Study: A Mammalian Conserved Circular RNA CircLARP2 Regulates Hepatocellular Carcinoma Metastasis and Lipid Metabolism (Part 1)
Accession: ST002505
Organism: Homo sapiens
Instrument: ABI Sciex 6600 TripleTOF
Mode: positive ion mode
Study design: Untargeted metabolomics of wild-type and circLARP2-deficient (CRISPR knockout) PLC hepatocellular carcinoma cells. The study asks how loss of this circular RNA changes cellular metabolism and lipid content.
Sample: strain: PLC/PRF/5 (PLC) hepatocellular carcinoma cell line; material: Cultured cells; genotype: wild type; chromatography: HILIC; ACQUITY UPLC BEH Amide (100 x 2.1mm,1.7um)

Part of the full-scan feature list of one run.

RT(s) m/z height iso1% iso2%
530 1110.7599 2.8e6 58 -
530 750.5043 2.8e6 37 -
530 786.5261 2.6e6 50 -
530 805.5533 2.5e6 - -
530 887.5618 2.2e6 - -
530 790.5323 2.2e6 45 -
530 251.2000 2.1e6 28 -
530 816.6448 1.5e6 54 -
530 916.5886 1.5e6 - -
530 652.5365 1.3e6 - -
531 526.5180 1.7e6 - -
532 313.2727 3.1e6 17 -
532 1462.0803 1.6e6 71 -
532 1406.8094 1.5e6 87 -
533 714.5048 1.2e7 39 12
533 573.4865 4.4e6 42 -
533 611.5388 2.3e6 55 -
533 1384.8290 2.3e6 99 47
533 736.4866 1.2e6 42 -
534 900.6015 1.7e6 64 -
535 766.5322 1.3e7 43 -
535 844.6146 6.6e6 41 -
535 804.5499 5.9e6 - -
535 856.5832 5.5e6 47 -
535 860.6070 3.5e6 50 -
535 878.6176 3.4e6 53 -
535 682.5595 3.0e6 44 -
535 536.5024 2.7e6 34 -
535 748.5119 2.6e6 - -
535 563.5024 2.0e6 - -
535 1489.1010 1.3e6 - -
536 1069.7339 4.4e6 51 26
536 862.6222 3.9e6 59 16
536 1062.6309 3.9e6 56 25
536 282.2784 3.0e6 - -
536 1041.7018 2.4e6 48 -
536 815.5755 2.4e6 - -
537 777.6096 1.5e7 43 14
537 502.4972 4.0e6 31 -
537 662.4482 2.5e6 - -
537 663.4525 2.5e6 - -
537 538.5182 2.1e6 51 -
537 799.5921 1.2e6 - -
538 264.2679 1.2e7 21 -
538 676.5255 4.8e6 - -
538 760.4849 1.6e6 47 -
538 816.5480 1.2e6 75 -
539 597.4863 1.0e7 48 8
539 776.5199 5.7e6 49 -
539 814.5728 5.1e6 - -
539 1009.6723 2.0e6 - -
539 798.5342 1.4e6 - -
539 662.5098 1.4e6 - -
539 722.5679 1.3e6 - -
539 635.5020 1.3e6 - -
539 776.5564 1.8e7 52 -
539 714.5414 1.2e7 41 -
539 691.5735 7.2e6 51 -
539 1238.8427 3.2e6 76 -
539 506.4921 2.5e6 - -
539 1210.8104 2.2e6 68 -
539 1181.7477 1.7e6 66 -
539 812.5433 1.4e6 - -
539 721.4595 1.3e6 - -
540 797.5279 1.7e6 - -
540 1474.0812 1.6e6 - -
541 708.5398 5.3e6 36 -
542 716.5560 1.4e7 43 -
542 623.5022 1.2e7 49 -
542 820.5805 1.1e7 48 17
542 636.4941 6.8e6 32 -
542 752.5186 6.2e6 50 -
542 668.5446 5.6e6 40 -
542 878.5721 5.6e6 56 -
542 736.5833 5.2e6 43 -
542 861.5458 4.9e6 49 -
542 858.5979 4.8e6 53 -
542 746.5119 3.3e6 54 -
542 686.5552 3.1e6 55 -
542 844.5810 3.0e6 - -
542 775.5462 3.0e6 - -
542 816.5880 2.6e6 - -
542 906.6028 2.4e6 - -
542 760.5843 2.1e6 58 -
542 556.5292 1.9e6 - -
542 774.5261 1.5e6 - -
542 811.6023 1.4e6 - -
542 615.5335 1.4e6 45 -
543 339.2886 1.5e7 26 -
543 928.5872 6.5e6 - -
543 933.5451 2.8e6 48 -
543 786.4983 2.1e6 - -
543 956.6211 1.7e6 - -
543 534.4873 1.5e6 - -
543 646.4805 1.2e6 - -
544 1550.1127 8.7e6 95 55
544 1536.0997 6.1e6 93 -
544 844.5237 3.3e6 - -
546 750.5633 7.2e6 53 -
546 911.5620 7.1e6 - -
